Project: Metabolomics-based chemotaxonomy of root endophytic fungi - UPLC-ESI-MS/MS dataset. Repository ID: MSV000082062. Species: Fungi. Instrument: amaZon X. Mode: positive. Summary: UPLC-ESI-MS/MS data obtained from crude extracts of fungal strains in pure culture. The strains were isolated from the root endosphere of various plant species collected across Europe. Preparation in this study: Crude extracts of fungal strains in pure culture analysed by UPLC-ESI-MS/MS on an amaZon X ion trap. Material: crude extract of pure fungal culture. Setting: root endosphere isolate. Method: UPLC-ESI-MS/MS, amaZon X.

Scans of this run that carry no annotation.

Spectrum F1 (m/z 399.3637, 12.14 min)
215.0747:108 254.1867:118 270.0578:179 271.0877:123 294.1753:198 295.1948:280 310.3071:117 311.3532:149 312.1876:285 313.1596:522 327.2480:135 379.2611:999 380.2709:235 381.2329:238

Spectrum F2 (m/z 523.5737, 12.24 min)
185.0675:155 327.1642:46 339.0474:25 339.3467:32 379.2315:92 380.3893:34 435.3316:32 505.2744:999 506.2310:288 507.3125:56

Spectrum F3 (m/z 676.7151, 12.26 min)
336.1128:703 350.1861:689 463.2314:534 481.1879:920 546.2959:321 549.3083:476 563.2339:999 615.2786:320 629.2597:389 639.3267:458 657.3260:990 658.3464:930 659.3027:842 660.3890:493

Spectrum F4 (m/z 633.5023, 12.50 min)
335.1266:406 337.2247:271 353.2148:308 368.0581:209 435.1644:190 521.4583:197 543.1469:220 552.2720:327 584.7095:290 614.4008:999 615.4124:529 616.1315:268 616.3578:427 617.3534:245

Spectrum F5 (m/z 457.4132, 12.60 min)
200.1696:419 292.0848:129 297.0432:249 331.1128:231 376.1284:126 393.4691:129 397.3290:147 410.2466:138 411.1360:553 421.2258:404 437.1358:164 438.3473:267 439.2802:999 440.2684:251

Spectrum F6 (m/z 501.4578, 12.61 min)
339.1157:131 421.2891:230 439.2493:172 457.2362:345 462.3665:185 480.7126:220 481.2569:999 481.7018:169 481.9709:421 482.2796:547 482.5008:135 483.2894:327 484.3807:124 485.3125:173

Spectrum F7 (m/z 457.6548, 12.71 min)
212.2430:252 213.2393:30 366.4356:999 367.4507:266

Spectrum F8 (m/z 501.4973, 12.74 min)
283.1351:99 351.2126:74 358.1343:125 376.2103:113 381.3132:78 455.2788:76 456.3673:255 457.3033:114 464.3806:75 465.2952:160 482.3234:999 483.3000:481 484.2202:89 485.1795:109

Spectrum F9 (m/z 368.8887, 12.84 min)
110.0231:411 185.0835:240 205.1111:686 214.0223:211 228.2716:298 251.0529:209 283.0546:435 297.9590:234 323.3032:537 326.7713:202 328.0844:335 341.0838:210 349.3104:280 350.1079:999

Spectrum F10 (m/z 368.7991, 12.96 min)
155.1156:400 185.1107:457 187.0531:620 228.1655:408 237.0862:810 247.1467:436 252.1059:373 311.0532:723 323.1679:574 340.1792:702 349.3860:809 350.2404:999 354.0842:646 356.1778:376

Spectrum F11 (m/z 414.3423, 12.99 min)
279.1402:57 295.1184:133 309.1110:224 310.0974:63 311.1339:106 325.1438:269 327.1057:55 366.2262:50 382.3043:51 384.2666:82 394.3353:188 395.2842:203 396.4018:999 397.4336:64

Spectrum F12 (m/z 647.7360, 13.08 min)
290.9844:38 329.1599:46 385.2314:97 437.2051:60 441.2541:307 442.2833:58 487.1773:40 591.3387:87 603.8352:36 611.4005:999 612.3464:263 628.2544:55 628.4698:97 630.1354:47

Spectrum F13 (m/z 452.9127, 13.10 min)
184.1550:102 295.1318:67 309.1417:262 310.3677:100 312.3542:999 325.1799:187 391.3670:197 392.2897:68 410.2885:79 411.2632:277 413.1993:163 431.2097:78 432.4057:99 435.2651:120

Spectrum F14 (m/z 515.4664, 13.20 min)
176.9593:57 349.1780:34 395.2880:999 396.3028:219 411.3676:59 414.2405:38 427.1471:66 429.1970:43 435.2526:268 436.2935:83 471.3203:44 480.2092:62 496.2418:49 513.4033:34

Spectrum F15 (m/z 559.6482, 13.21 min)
239.0290:55 391.2801:26 439.3335:999 440.3329:253 441.3641:43 455.2974:59 471.2184:20 479.2943:203 479.4099:25 480.2928:74 542.3372:28

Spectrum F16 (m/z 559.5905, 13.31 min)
239.0829:32 265.0467:28 391.2936:36 439.3604:999 440.3431:270 441.3370:40 455.2916:54 471.2168:22 479.2859:266 480.3246:81

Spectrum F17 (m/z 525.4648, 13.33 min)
211.0276:247 243.0281:196 270.2919:161 313.1620:144 413.1191:177 437.1768:166 480.1192:145 489.2480:166 491.3155:138 506.3016:266 507.3427:999 507.9604:160 508.3707:432 509.1648:213

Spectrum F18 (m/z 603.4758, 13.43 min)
439.3649:32 483.3422:999 484.3407:244 485.3978:42 499.2677:27 523.3549:196 524.2803:46

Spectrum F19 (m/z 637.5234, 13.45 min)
327.1697:134 381.1739:539 457.3683:135 463.2661:653 464.2393:142 477.2485:244 479.3274:675 491.2878:999 492.2406:216 577.3201:392 600.3460:176 602.3945:154 619.3004:157 621.2930:457

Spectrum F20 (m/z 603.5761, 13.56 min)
265.1059:25 439.4446:31 483.3634:999 484.3179:301 485.3326:33 499.3664:34 523.3624:228 524.3531:78 561.0192:22 567.3241:44 584.2863:48 585.2697:40 586.3402:36 601.3434:27

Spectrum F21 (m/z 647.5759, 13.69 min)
329.1354:32 367.0620:32 385.1825:66 441.2879:111 527.3678:999 528.3342:263 529.3519:48 567.3804:82 591.3528:87 592.3778:83 599.3922:48 611.3338:63 629.2777:39 645.4032:94

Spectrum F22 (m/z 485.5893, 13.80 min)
178.9227:516 196.0844:460 218.8967:444 230.9284:574 305.7941:832 333.6779:634 350.9595:701 373.1781:999 374.3655:615 412.1519:518 429.1406:563 441.3342:820 466.3212:993 468.2406:507

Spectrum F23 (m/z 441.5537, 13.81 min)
173.0554:195 175.1020:167 189.1935:162 205.1363:187 233.1277:597 235.0704:299 261.0910:169 285.1199:360 309.1154:207 409.0779:180 409.2981:260 421.4083:158 422.3222:380 423.3066:999

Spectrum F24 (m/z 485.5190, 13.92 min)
270.1909:420 305.1597:367 329.1912:367 330.0792:370 423.2504:426 429.1742:400 439.3019:902 441.1970:594 443.2276:456 450.3808:384 466.3756:841 467.3733:727 468.3083:999 469.3074:883

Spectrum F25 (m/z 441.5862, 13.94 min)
144.9672:265 199.1360:229 202.1469:223 279.1675:239 283.0765:260 285.1170:240 287.2076:245 315.1436:384 317.1464:253 327.3327:260 422.4067:581 423.2780:999 423.3996:212 424.4052:589

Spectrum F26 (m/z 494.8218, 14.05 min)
268.3117:49 270.2914:999 271.3227:213 298.3207:157 299.3496:41 477.2694:29

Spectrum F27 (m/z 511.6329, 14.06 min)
165.0831:331 256.1366:482 269.8656:380 297.0535:330 380.1782:358 453.3063:705 453.4612:336 467.0287:466 467.3677:423 475.1945:445 477.4939:434 492.3040:384 493.4139:999 494.2647:852

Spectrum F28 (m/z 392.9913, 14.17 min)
113.0085:85 148.9981:999 150.0015:110 167.0014:195 168.0142:30 260.0656:85 260.8285:170 279.0959:404 280.0932:31 281.2181:43 364.1188:32 375.3346:23 391.3974:21

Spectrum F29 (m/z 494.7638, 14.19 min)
270.2900:999 271.2671:273 298.2821:150 377.2277:94 394.4605:204 433.3504:183 447.3129:112 449.2812:122 453.1667:112 459.3948:166 475.2717:129 476.3174:317 477.3420:256 478.3152:201

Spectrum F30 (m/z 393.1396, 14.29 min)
149.0132:999 167.0211:188 177.1833:396 263.1749:206 267.1537:363 268.1583:372 279.0533:532 289.1511:641 290.1605:165 293.1196:170 307.1562:394 320.2063:140 321.1682:394 376.2731:310
